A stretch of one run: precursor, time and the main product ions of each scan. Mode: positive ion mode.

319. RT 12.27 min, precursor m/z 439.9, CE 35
idx	peak_mz	Int.
1	158.9	6
2	302.9	14
3	304.0	7
4	308.1	4
5	324.0	3
6	325.2	9
7	326.1	18
8	343.1	6
9	344.4	15
10	345.1	12
11	346.0	7
12	346.8	3
13	351.1	3
14	355.0	4
15	360.1	4
16	376.7	5
17	381.2	4
18	383.9	3
19	393.2	5
20	394.1	3
21	395.0	7
22	396.1	6
23	409.9	3
24	412.5	3
25	420.8	45
26	421.9	100
27	423.0	10
28	439.8	14

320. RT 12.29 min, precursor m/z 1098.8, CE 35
idx	peak_mz	Int.
1	690.8	7
2	696.8	3
3	826.6	12
4	962.7	100
5	983.4	3
6	984.6	10
7	1004.7	5
8	1079.7	2
9	1080.7	10

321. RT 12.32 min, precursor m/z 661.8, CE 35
idx	peak_mz	Int.
1	419.1	5
2	453.9	5
3	456.8	6
4	476.5	5
5	523.7	10
6	524.8	40
7	526.0	33
8	529.1	11
9	546.7	70
10	547.8	38
11	565.1	13
12	566.8	62
13	567.9	63
14	576.8	23
15	585.2	6
16	597.1	5
17	598.8	11
18	615.9	7
19	616.9	13
20	624.1	6
21	625.1	5
22	628.4	5
23	633.3	8
24	641.6	17
25	642.9	93
26	643.8	100
27	645.1	7
28	662.0	8

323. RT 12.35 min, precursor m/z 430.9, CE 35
idx	peak_mz	Int.
1	159.0	100
2	294.9	20
3	316.9	4
4	336.3	5
5	336.9	26
6	341.0	3
7	342.1	8
8	343.1	4
9	412.0	8
10	412.8	21
11	413.7	3
12	430.9	3

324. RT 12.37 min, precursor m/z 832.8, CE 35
idx	peak_mz	Int.
1	424.8	7
2	431.0	3
3	560.8	11
4	696.7	100
5	718.0	6
6	718.9	11
7	738.0	5
8	738.8	13
9	756.7	2
10	769.6	2
11	796.5	3
12	813.7	7
13	814.7	15
14	832.7	4

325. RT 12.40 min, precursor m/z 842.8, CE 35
idx	peak_mz	Int.
1	509.9	4
2	560.8	44
3	705.8	50
4	706.9	69
5	711.1	3
6	727.9	57
7	728.7	60
8	745.5	4
9	746.1	4
10	746.8	8
11	747.9	10
12	748.8	36
13	763.0	3
14	771.5	3
15	778.8	4
16	779.7	7
17	795.4	4
18	796.4	7
19	799.0	7
20	805.9	3
21	806.8	16
22	810.6	5
23	821.7	3
24	823.2	11
25	823.9	50
26	824.8	100
27	825.6	6
28	842.7	6

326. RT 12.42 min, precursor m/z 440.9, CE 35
idx	peak_mz	Int.
1	158.9	31
2	304.1	2
3	305.0	13
4	325.9	19
5	326.9	10
6	342.1	5
7	344.6	4
8	346.1	8
9	347.0	29
10	351.2	3
11	352.4	3
12	354.8	8
13	355.9	4
14	362.3	4
15	367.4	4
16	380.3	3
17	384.1	4
18	396.7	3
19	399.0	4
20	411.1	3
21	411.8	2
22	419.0	2
23	420.9	10
24	422.1	81
25	422.9	100
26	423.9	14
27	430.0	3
28	440.9	14

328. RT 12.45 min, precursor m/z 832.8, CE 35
idx	peak_mz	Int.
1	425.1	6
2	430.6	3
3	560.8	17
4	696.3	37
5	697.0	100
6	717.6	5
7	718.3	9
8	718.9	14
9	736.8	2
10	738.1	6
11	738.8	26
12	756.5	2
13	786.7	3
14	788.4	3
15	796.6	4
16	813.1	4
17	814.0	10
18	814.8	20
19	832.8	4

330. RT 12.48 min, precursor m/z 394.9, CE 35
idx	peak_mz	Int.
1	133.8	2
2	263.1	5
3	280.9	100
4	298.0	2
5	298.9	37
6	300.1	5
7	301.0	28
8	306.3	2
9	309.8	2
10	350.0	3
11	351.0	3
12	357.1	4
13	374.0	2
14	375.8	33
15	376.8	65
16	377.9	3
17	394.9	5

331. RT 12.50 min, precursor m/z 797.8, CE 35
idx	peak_mz	Int.
1	295.0	4
2	524.3	6
3	525.1	6
4	525.9	6
5	576.4	9
6	618.1	4
7	639.4	4
8	660.8	70
9	661.8	61
10	682.9	45
11	683.8	57
12	701.9	10
13	702.8	22
14	703.8	47
15	709.5	6
16	711.8	4
17	712.9	8
18	734.9	25
19	751.3	15
20	752.0	12
21	753.2	10
22	754.9	5
23	761.7	19
24	775.1	4
25	778.3	4
26	779.1	74
27	779.9	100
28	797.6	21

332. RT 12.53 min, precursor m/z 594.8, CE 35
idx	peak_mz	Int.
1	428.9	3
2	442.5	3
3	458.4	10
4	459.0	28
5	462.7	3
6	480.3	3
7	481.0	19
8	488.2	4
9	497.6	4
10	499.8	5
11	500.9	48
12	509.8	17
13	518.0	2
14	518.7	6
15	524.8	3
16	536.9	3
17	541.0	4
18	548.6	4
19	549.3	2
20	550.7	10
21	553.8	3
22	558.1	3
23	558.9	9
24	575.1	5
25	576.0	24
26	576.8	100
27	577.7	10
28	594.7	11

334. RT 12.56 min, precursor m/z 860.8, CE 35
idx	peak_mz	Int.
1	578.7	4
2	588.9	9
3	723.2	6
4	723.9	40
5	724.8	65
6	745.6	50
7	746.8	86
8	764.0	4
9	764.7	6
10	765.7	12
11	766.9	28
12	774.7	4
13	775.9	25
14	796.7	10
15	797.7	5
16	813.7	5
17	814.8	8
18	815.9	4
19	816.7	4
20	821.6	4
21	822.7	4
22	824.2	9
23	825.0	6
24	840.5	5
25	841.8	42
26	842.7	100
27	843.6	6
28	860.7	7

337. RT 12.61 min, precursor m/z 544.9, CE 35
idx	peak_mz	Int.
1	158.9	31
2	203.6	2
3	356.8	3
4	407.8	4
5	408.9	22
6	413.0	4
7	430.9	41
8	436.9	4
9	448.2	4
10	449.0	3
11	450.3	14
12	451.0	34
13	459.2	3
14	460.1	2
15	479.8	2
16	481.8	4
17	482.8	3
18	486.8	4
19	488.8	2
20	500.8	6
21	506.9	2
22	509.0	7
23	515.3	2
24	524.7	4
25	526.3	50
26	526.9	100
27	527.8	23
28	544.7	28

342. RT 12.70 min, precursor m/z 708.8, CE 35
idx	peak_mz	Int.
1	437.0	5
2	571.8	17
3	572.9	53
4	576.8	3
5	582.5	3
6	590.8	3
7	592.9	11
8	593.9	22
9	594.8	42
10	596.9	3
11	607.9	3
12	611.9	7
13	613.0	7
14	613.9	15
15	614.8	100
16	624.1	4
17	628.5	5
18	631.4	3
19	632.6	19
20	636.0	4
21	662.8	7
22	664.0	8
23	672.6	11
24	678.3	8
25	690.2	26
26	690.8	55
27	691.9	15
28	708.6	15

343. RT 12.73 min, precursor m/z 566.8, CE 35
idx	peak_mz	Int.
1	429.8	5
2	430.9	99
3	451.8	3
4	452.9	26
5	471.8	8
6	472.9	37
7	530.9	4
8	542.1	2
9	545.9	2
10	546.8	5
11	548.0	28
12	548.8	100
13	549.7	5
14	566.8	14

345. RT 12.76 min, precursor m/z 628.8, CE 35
idx	peak_mz	Int.
1	424.7	20
2	491.9	38
3	492.9	44
4	514.0	49
5	515.0	34
6	530.2	11
7	534.1	75
8	534.9	100
9	540.1	11
10	542.9	36
11	552.8	11
12	556.2	8
13	564.9	9
14	565.9	9
15	570.3	10
16	582.0	9
17	582.9	11
18	584.1	15
19	584.7	8
20	592.0	16
21	592.9	12
22	607.5	12
23	608.7	10
24	609.7	78
25	610.7	99
26	611.7	13
27	612.9	12
28	628.6	29

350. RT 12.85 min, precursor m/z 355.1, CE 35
idx	peak_mz	Int.
1	158.9	3
2	261.0	3
3	267.0	100
4	284.4	3
5	285.0	12
6	336.3	6
7	336.9	20
8	337.9	2
9	339.1	6
10	354.8	7

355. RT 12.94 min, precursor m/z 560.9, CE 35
idx	peak_mz	Int.
1	159.0	14
2	356.9	3
3	373.0	2
4	424.9	47
5	445.8	6
6	446.9	9
7	466.2	13
8	466.8	51
9	478.5	2
10	483.7	4
11	484.7	5
12	489.8	2
13	497.0	4
14	502.9	3
15	513.2	2
16	514.8	3
17	516.8	6
18	517.7	3
19	524.7	4
20	540.9	8
21	542.1	31
22	542.9	100
23	543.9	3
24	558.0	2
25	560.7	12

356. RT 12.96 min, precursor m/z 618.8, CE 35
idx	peak_mz	Int.
1	387.0	4
2	388.6	7
3	474.9	4
4	481.8	51
5	482.8	95
6	504.1	34
7	505.0	9
8	510.5	4
9	521.7	4
10	523.8	61
11	524.8	84
12	525.8	6
13	532.6	5
14	542.0	8
15	543.0	6
16	554.9	8
17	562.0	4
18	565.9	4
19	573.1	4
20	574.1	7
21	582.0	8
22	582.8	10
23	598.4	4
24	599.9	100
25	600.8	68
26	601.6	5
27	602.4	5
28	618.8	9

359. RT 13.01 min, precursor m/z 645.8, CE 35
idx	peak_mz	Int.
1	337.2	4
2	354.2	7
3	362.0	6
4	477.3	5
5	480.6	5
6	509.1	47
7	509.9	66
8	530.8	59
9	531.8	38
10	542.9	5
11	549.0	6
12	551.0	69
13	551.8	69
14	560.9	100
15	567.7	8
16	569.9	10
17	599.7	6
18	601.1	13
19	601.9	6
20	606.9	7
21	608.2	12
22	617.1	4
23	619.7	19
24	624.9	4
25	626.1	18
26	626.9	83
27	627.8	88
28	628.7	25

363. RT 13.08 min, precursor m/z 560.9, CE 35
idx	peak_mz	Int.
1	158.9	7
2	424.9	42
3	446.0	3
4	446.9	9
5	463.7	3
6	466.3	24
7	467.0	34
8	467.9	2
9	475.4	4
10	483.2	2
11	484.6	5
12	487.2	3
13	488.0	2
14	497.9	5
15	502.9	3
16	514.8	9
17	515.9	3
18	516.8	6
19	517.9	2
20	519.5	5
21	524.1	3
22	525.0	5
23	539.2	3
24	541.7	19
25	542.8	100
26	543.8	7
27	561.0	10

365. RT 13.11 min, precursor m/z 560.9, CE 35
idx	peak_mz	Int.
1	159.0	9
2	267.9	2
3	423.8	7
4	424.9	34
5	431.0	2
6	446.0	8
7	446.9	19
8	466.2	12
9	466.9	60
10	467.8	2
11	483.7	5
12	484.6	7
13	498.2	7
14	500.3	2
15	507.1	3
16	514.8	5
17	516.1	5
18	516.8	4
19	524.8	9
20	539.1	2
21	540.8	4
22	542.0	29
23	542.8	100
24	543.7	11
25	560.6	21

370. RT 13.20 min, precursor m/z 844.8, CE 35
idx	peak_mz	Int.
1	561.0	14
2	572.9	8
3	657.1	3
4	707.8	33
5	708.8	60
6	712.6	3
7	726.6	5
8	730.1	27
9	730.8	60
10	748.1	4
11	749.0	4
12	749.9	9
13	750.8	28
14	751.8	5
15	758.7	5
16	759.8	5
17	785.8	4
18	797.5	3
19	798.7	9
20	799.8	3
21	808.0	4
22	809.0	9
23	813.0	5
24	816.7	3
25	824.9	6
26	825.9	27
27	826.7	100
28	827.8	4

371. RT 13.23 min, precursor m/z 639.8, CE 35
idx	peak_mz	Int.
1	465.9	6
2	469.8	11
3	503.0	60
4	503.9	20
5	521.7	7
6	524.7	53
7	525.8	33
8	542.8	8
9	544.9	58
10	545.8	85
11	546.7	9
12	553.8	6
13	563.3	6
14	563.9	10
15	576.9	7
16	579.3	9
17	581.3	6
18	582.3	13
19	594.9	9
20	603.0	17
21	604.1	10
22	608.3	8
23	619.0	6
24	620.3	39
25	620.9	85
26	621.8	100
27	622.5	9
28	640.0	17

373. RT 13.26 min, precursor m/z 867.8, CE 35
idx	peak_mz	Int.
1	459.0	3
2	560.7	4
3	594.8	5
4	617.0	3
5	730.0	6
6	730.7	85
7	731.8	58
8	735.6	5
9	736.8	3
10	739.9	5
11	752.8	37
12	753.8	68
13	771.8	6
14	772.9	12
15	773.8	21
16	779.3	3
17	781.8	6
18	782.7	8
19	800.4	3
20	804.8	8
21	822.0	10
22	829.7	4
23	831.8	8
24	847.8	6
25	848.8	25
26	849.7	100
27	850.7	7
28	867.5	8

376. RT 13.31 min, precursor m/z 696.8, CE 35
idx	peak_mz	Int.
1	560.3	17
2	561.0	100
3	582.0	2
4	582.9	10
5	600.4	3
6	602.7	28
7	620.4	6
8	678.1	6
9	678.8	17
10	696.8	2

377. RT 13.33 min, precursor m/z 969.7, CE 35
idx	peak_mz	Int.
1	430.9	5
2	560.8	17
3	640.1	3
4	696.7	29
5	703.0	2
6	751.9	4
7	775.9	4
8	781.7	3
9	830.0	4
10	832.5	100
11	833.7	73
12	850.7	2
13	851.5	9
14	854.8	28
15	855.6	32
16	856.5	8
17	874.2	19
18	875.6	49
19	884.8	9
20	905.6	3
21	906.4	3
22	923.5	4
23	924.8	3
24	949.7	16
25	951.0	34
26	951.7	28
27	952.5	3
28	969.6	4

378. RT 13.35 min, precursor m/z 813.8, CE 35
idx	peak_mz	Int.
1	541.6	10
2	626.9	4
3	676.9	41
4	677.8	54
5	678.7	3
6	698.9	39
7	699.7	56
8	717.1	7
9	718.0	6
10	718.7	11
11	719.7	39
12	727.6	4
13	728.9	12
14	736.6	3
15	737.7	4
16	750.0	6
17	750.9	9
18	767.6	10
19	769.0	8
20	772.7	4
21	775.0	5
22	777.5	18
23	781.7	4
24	785.6	4
25	794.8	51
26	795.7	100
27	796.6	10
28	813.9	8

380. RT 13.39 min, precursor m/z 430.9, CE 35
idx	peak_mz	Int.
1	158.9	100
2	294.8	20
3	316.9	4
4	336.9	41
5	341.0	3
6	342.1	5
7	343.1	3
8	412.1	9
9	412.9	18
10	430.9	3

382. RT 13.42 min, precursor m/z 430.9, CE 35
idx	peak_mz	Int.
1	159.0	100
2	294.2	2
3	295.0	21
4	316.9	4
5	336.3	3
6	337.0	32
7	341.0	3
8	342.0	6
9	343.1	3
10	412.2	4
11	412.9	21
12	430.9	2

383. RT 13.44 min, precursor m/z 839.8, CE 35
idx	peak_mz	Int.
1	431.0	18
2	509.8	5
3	566.3	11
4	567.2	6
5	568.0	7
6	618.9	4
7	702.2	11
8	702.8	73
9	703.9	94
10	724.7	40
11	725.9	56
12	742.7	6
13	743.8	11
14	745.0	14
15	745.9	37
16	754.7	12
17	774.0	4
18	776.2	7
19	793.2	5
20	793.9	6
21	801.2	6
22	802.2	5
23	802.9	5
24	803.7	4
25	820.7	52
26	821.6	100
27	822.6	8
28	839.7	9

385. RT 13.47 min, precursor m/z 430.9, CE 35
idx	peak_mz	Int.
1	159.0	100
2	294.9	20
3	316.9	4
4	336.3	4
5	336.9	42
6	342.1	7
7	343.0	5
8	411.9	8
9	412.9	15
10	430.8	5

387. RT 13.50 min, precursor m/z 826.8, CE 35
idx	peak_mz	Int.
1	560.9	5
2	689.8	26
3	690.8	100
4	694.5	3
5	696.1	3
6	696.8	3
7	707.4	4
8	708.3	7
9	711.8	17
10	712.8	35
11	729.9	4
12	730.6	4
13	732.6	44
14	733.5	2
15	741.7	2
16	750.6	5
17	780.4	5
18	789.8	2
19	790.8	4
20	806.9	4
21	807.9	17
22	808.7	58
23	809.8	3
24	826.6	11

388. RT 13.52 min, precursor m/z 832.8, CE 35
idx	peak_mz	Int.
1	424.9	5
2	431.0	5
3	560.3	2
4	561.0	9
5	696.1	20
6	696.9	100
7	717.7	7
8	718.8	19
9	736.6	3
10	737.9	3
11	738.7	20
12	756.8	2
13	785.9	2
14	796.7	4
15	812.6	3
16	814.0	12
17	814.8	25
18	815.7	2
19	832.6	6

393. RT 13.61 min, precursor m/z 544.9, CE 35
idx	peak_mz	Int.
1	159.0	19
2	408.1	3
3	408.9	6
4	426.0	2
5	430.0	6
6	430.9	22
7	449.8	7
8	450.9	31
9	451.8	3
10	459.2	3
11	460.1	4
12	466.0	2
13	468.6	5
14	471.6	2
15	486.2	3
16	498.6	5
17	500.4	3
18	501.3	2
19	506.9	2
20	509.0	4
21	514.0	2
22	524.7	5
23	526.1	25
24	526.9	100
25	527.9	10
26	529.1	2
27	534.9	3
28	544.7	13

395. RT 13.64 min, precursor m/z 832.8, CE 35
idx	peak_mz	Int.
1	425.0	3
2	430.9	4
3	560.9	11
4	696.0	14
5	696.9	100
6	717.9	4
7	718.8	20
8	736.2	2
9	738.1	3
10	738.8	16
11	756.2	2
12	786.5	2
13	796.9	4
14	813.0	2
15	813.8	8
16	814.6	30
17	832.8	2

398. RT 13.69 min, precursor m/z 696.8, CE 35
idx	peak_mz	Int.
1	560.8	100
2	582.0	3
3	582.9	11
4	602.2	6
5	602.9	23
6	620.6	3
7	678.7	21
8	679.7	2
9	696.7	6

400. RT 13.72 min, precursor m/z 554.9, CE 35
idx	peak_mz	Int.
1	418.1	6
2	419.0	12
3	424.9	2
4	426.5	3
5	440.8	17
6	460.1	8
7	460.9	47
8	461.9	5
9	468.7	3
10	477.3	3
11	478.4	7
12	491.9	2
13	496.6	2
14	501.0	5
15	508.7	4
16	509.8	4
17	510.6	4
18	511.5	5
19	516.8	3
20	518.5	9
21	519.8	5
22	534.3	3
23	534.9	3
24	536.2	31
25	536.9	100
26	537.8	12
27	538.7	2
28	554.6	18

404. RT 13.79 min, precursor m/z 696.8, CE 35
idx	peak_mz	Int.
1	560.9	100
2	582.1	4
3	582.8	7
4	602.7	28
5	620.5	3
6	650.8	2
7	678.0	5
8	678.8	14
9	696.8	3

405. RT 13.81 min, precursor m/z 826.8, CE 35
idx	peak_mz	Int.
1	560.9	6
2	597.0	2
3	622.9	4
4	690.0	37
5	690.9	100
6	692.8	3
7	696.8	3
8	707.7	6
9	708.5	10
10	711.6	20
11	712.8	51
12	729.7	3
13	730.6	7
14	731.9	5
15	732.9	32
16	741.9	3
17	749.7	3
18	762.8	3
19	780.6	9
20	781.7	3
21	782.6	3
22	790.4	6
23	791.1	2
24	806.2	5
25	807.5	18
26	808.6	62
27	809.6	6
28	826.5	9

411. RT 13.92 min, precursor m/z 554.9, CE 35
idx	peak_mz	Int.
1	366.0	4
2	417.9	6
3	419.0	23
4	422.8	4
5	424.9	5
6	439.5	6
7	440.7	20
8	460.3	7
9	460.9	68
10	461.8	6
11	469.2	3
12	474.8	4
13	478.6	6
14	491.4	7
15	494.3	3
16	496.4	5
17	498.6	6
18	508.8	4
19	509.9	6
20	510.9	4
21	514.1	3
22	517.7	5
23	518.9	8
24	534.7	5
25	536.3	47
26	536.9	100
27	538.0	19
28	554.7	23

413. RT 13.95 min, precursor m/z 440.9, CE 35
idx	peak_mz	Int.
1	159.0	26
2	303.8	3
3	305.0	5
4	306.9	3
5	325.9	12
6	327.1	14
7	343.6	3
8	344.9	10
9	345.9	7
10	346.8	17
11	354.5	5
12	360.9	4
13	364.4	5
14	369.0	3
15	394.3	4
16	396.0	6
17	396.9	4
18	398.1	5
19	404.9	4
20	405.9	3
21	409.1	3
22	410.1	9
23	411.4	6
24	421.1	29
25	422.0	75
26	422.9	100
27	423.7	7
28	440.8	14

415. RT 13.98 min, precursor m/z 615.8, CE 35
idx	peak_mz	Int.
1	463.5	4
2	478.9	40
3	479.8	22
4	497.8	4
5	501.0	27
6	501.8	28
7	519.0	6
8	520.2	26
9	520.9	62
10	521.8	31
11	522.8	4
12	531.0	5
13	535.7	9
14	538.6	8
15	552.1	8
16	553.1	4
17	558.0	6
18	567.2	4
19	569.1	7
20	571.0	4
21	578.8	8
22	579.8	14
23	594.8	23
24	595.8	4
25	596.9	100
26	597.8	93
27	598.5	8
28	615.7	24

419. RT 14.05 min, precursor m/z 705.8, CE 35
idx	peak_mz	Int.
1	432.8	11
2	525.5	7
3	569.0	27
4	569.8	22
5	591.0	49
6	591.8	36
7	609.7	8
8	611.1	25
9	611.8	64
10	612.8	8
11	615.6	9
12	618.3	9
13	618.9	8
14	620.7	12
15	629.5	14
16	633.8	6
17	642.9	10
18	653.8	7
19	659.9	9
20	661.8	17
21	668.9	8
22	669.7	11
23	678.4	7
24	685.0	8
25	687.0	64
26	687.9	100
27	688.8	17
28	705.8	19

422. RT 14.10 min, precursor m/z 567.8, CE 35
idx	peak_mz	Int.
1	429.9	3
2	431.0	87
3	432.0	19
4	452.8	18
5	453.9	15
6	470.6	3
7	471.9	3
8	472.8	33
9	473.9	18
10	474.7	3
11	482.9	4
12	490.0	3
13	490.9	2
14	491.6	3
15	492.5	2
16	493.6	2
17	509.8	3
18	523.8	4
19	525.0	3
20	530.7	3
21	531.9	10
22	537.4	2
23	546.9	3
24	548.0	8
25	548.9	28
26	549.8	100
27	550.9	18
28	567.7	11

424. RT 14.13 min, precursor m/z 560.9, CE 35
idx	peak_mz	Int.
1	158.9	6
2	356.9	3
3	424.2	9
4	425.0	21
5	446.3	7
6	446.9	10
7	464.7	4
8	466.0	10
9	466.9	57
10	475.9	3
11	483.6	4
12	484.5	6
13	487.2	4
14	489.1	3
15	498.0	4
16	515.0	3
17	516.9	3
18	518.7	3
19	522.9	4
20	524.1	3
21	524.9	5
22	530.8	2
23	532.7	3
24	540.8	3
25	542.0	33
26	542.8	100
27	543.9	9
28	560.8	17

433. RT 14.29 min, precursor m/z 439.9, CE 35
idx	peak_mz	Int.
1	159.0	3
2	302.1	2
3	303.0	5
4	303.9	5
5	312.3	3
6	324.8	7
7	325.9	28
8	339.2	2
9	342.7	3
10	344.0	4
11	345.0	15
12	346.0	11
13	355.2	2
14	358.9	2
15	363.4	2
16	377.0	3
17	380.8	3
18	395.9	4
19	398.0	3
20	402.9	4
21	409.2	2
22	411.3	7
23	418.8	2
24	420.1	7
25	420.9	57
26	421.8	100
27	422.8	8
28	439.9	14

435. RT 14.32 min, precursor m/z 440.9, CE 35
idx	peak_mz	Int.
1	159.0	24
2	265.0	2
3	278.3	2
4	303.7	3
5	304.9	7
6	320.9	4
7	325.7	7
8	326.8	10
9	336.1	2
10	341.9	2
11	345.9	8
12	347.0	20
13	354.7	2
14	359.5	3
15	361.0	2
16	396.3	2
17	399.0	4
18	404.0	4
19	404.9	3
20	421.8	64
21	422.8	100
22	423.6	8
23	441.0	10

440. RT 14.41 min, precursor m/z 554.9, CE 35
idx	peak_mz	Int.
1	399.9	3
2	418.3	7
3	419.1	14
4	439.9	6
5	441.0	15
6	458.7	7
7	460.4	19
8	461.0	40
9	462.9	3
10	470.1	3
11	477.5	3
12	478.6	7
13	488.1	3
14	491.9	3
15	497.7	3
16	508.6	6
17	510.6	5
18	516.8	4
19	518.8	18
20	524.1	3
21	525.3	5
22	526.8	6
23	533.9	4
24	534.9	8
25	536.1	26
26	536.9	100
27	537.8	14
28	554.7	15

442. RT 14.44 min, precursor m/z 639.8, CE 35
idx	peak_mz	Int.
1	356.2	7
2	386.9	4
3	451.5	4
4	502.9	34
5	503.9	21
6	524.7	18
7	525.8	27
8	542.1	6
9	544.6	23
10	545.7	75
11	546.8	6
12	553.9	10
13	558.1	10
14	562.5	7
15	563.7	15
16	566.8	4
17	576.6	5
18	581.7	8
19	591.6	4
20	595.2	5
21	597.4	3
22	602.1	4
23	603.1	6
24	603.9	15
25	620.8	82
26	621.8	100
27	622.8	27
28	639.5	15

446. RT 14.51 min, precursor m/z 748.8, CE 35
idx	peak_mz	Int.
1	475.9	3
2	544.7	3
3	589.6	5
4	612.0	44
5	612.9	71
6	615.7	5
7	631.9	4
8	633.9	23
9	634.8	35
10	635.7	3
11	653.7	15
12	654.8	56
13	655.9	3
14	672.8	7
15	673.7	3
16	675.6	7
17	684.8	3
18	685.7	4
19	690.1	3
20	699.7	5
21	702.9	3
22	712.3	4
23	713.0	3
24	729.1	6
25	729.8	35
26	730.8	100
27	731.7	6
28	748.7	10

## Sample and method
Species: Homo sapiens
Mass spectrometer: Thermo LTQ XL
Study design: In-gel proteomic characterization of pooled exercise-induced sweat to deepen coverage of the sweat protein content. Pooled sweat was separated on two SDS-PAGE gels with different loading (peptide-based vs protein-based), and gel slices were analysed.
Treatment: exercise on treadmill
Fraction: gel slice 4
Material: sweat
Method: gel loaded with 175ug_Peptide
Project: The in-gel proteomic characterization of exercise-induced sweat - (part III)
